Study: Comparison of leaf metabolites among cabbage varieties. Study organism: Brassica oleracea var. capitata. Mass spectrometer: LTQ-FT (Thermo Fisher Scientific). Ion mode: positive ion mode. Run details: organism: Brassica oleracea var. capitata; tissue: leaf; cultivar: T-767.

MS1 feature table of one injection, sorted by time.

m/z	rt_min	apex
308.000	50.82	4.1e4
378.035	50.85	7.7e5
382.029	50.91	4.2e4
628.194	50.96	7.9e4
235.180	51.11	6.6e5
768.562	51.17	1.1e5
236.184	51.19	1.4e5
378.035	51.22	8.6e5
376.043	51.37	9.5e4
378.035	51.40	8.8e5
377.041	51.40	1.7e5
732.562	51.46	8.5e5
1340.837	51.48	4.8e4
1139.653	51.51	1.5e5
732.529	51.51	9.2e4
236.184	51.54	1.4e5
308.000	51.60	5.0e4
1124.721	51.66	5.8e4
381.035	51.69	5.2e4
235.180	51.77	7.0e5
377.041	51.80	1.6e5
1140.657	51.83	1.0e5
379.038	51.89	1.2e5
643.587	51.89	4.6e4
380.032	51.91	2.7e5
726.344	52.00	4.5e4
378.035	52.02	8.3e5
235.180	52.02	6.7e5
236.184	52.02	1.5e5
796.521	52.05	5.6e4
381.035	52.08	5.2e4
391.284	52.10	1.2e5
308.000	52.10	4.9e4
956.631	52.24	1.5e5
1123.679	52.27	1.2e6
1125.686	52.27	2.8e5
235.180	52.30	6.8e5
377.041	52.30	1.5e5
1123.607	52.30	1.4e5
961.586	52.30	5.3e4
609.270	52.38	4.4e4
1124.683	52.52	7.9e5
379.038	52.52	1.1e5
376.043	52.52	7.8e4
1126.689	52.52	7.6e4
381.035	52.52	4.6e4
726.344	52.63	4.4e4
236.184	52.65	1.5e5
380.032	52.73	2.0e5
607.291	52.76	1.4e6
724.371	52.76	7.0e4
235.180	52.79	6.1e5
308.000	52.79	4.2e4
607.280	52.84	6.6e4
799.534	52.84	4.5e4
378.035	52.86	7.0e5
235.180	52.86	6.3e5
794.578	52.86	1.0e5
842.672	52.89	1.9e5
377.043	52.92	1.2e5
236.184	53.13	1.3e5
235.165	53.13	5.1e4
702.214	53.13	5.0e4
726.326	53.16	9.8e4
235.180	53.19	6.2e5
816.657	53.38	9.0e4
1124.610	53.38	8.4e4
495.114	53.38	4.9e4
726.360	53.40	8.0e5
376.043	53.40	7.0e4
235.166	53.43	5.0e4
817.660	53.48	4.2e4
377.041	53.56	1.2e5
1105.668	53.66	4.9e4
236.184	53.71	1.3e5
235.165	53.71	6.2e4
379.038	53.74	1.0e5
236.184	53.76	1.5e5
377.041	53.76	1.3e5
824.553	53.76	6.1e4
381.035	53.79	4.2e4
379.038	53.92	1.1e5
376.043	53.92	6.8e4
235.180	54.06	6.3e5
378.035	54.08	7.5e5
380.032	54.11	2.1e5
376.043	54.11	7.0e4
235.180	54.24	6.0e5
380.032	54.37	2.0e5
282.279	54.46	5.8e4
235.166	54.46	5.0e4
766.547	54.51	1.3e5
771.502	54.51	4.4e4
378.035	54.57	6.4e5
378.035	54.65	6.9e5
235.165	54.68	4.6e4
380.032	54.74	2.0e5
378.035	54.82	6.9e5
235.180	54.85	6.1e5
609.280	55.07	2.6e6
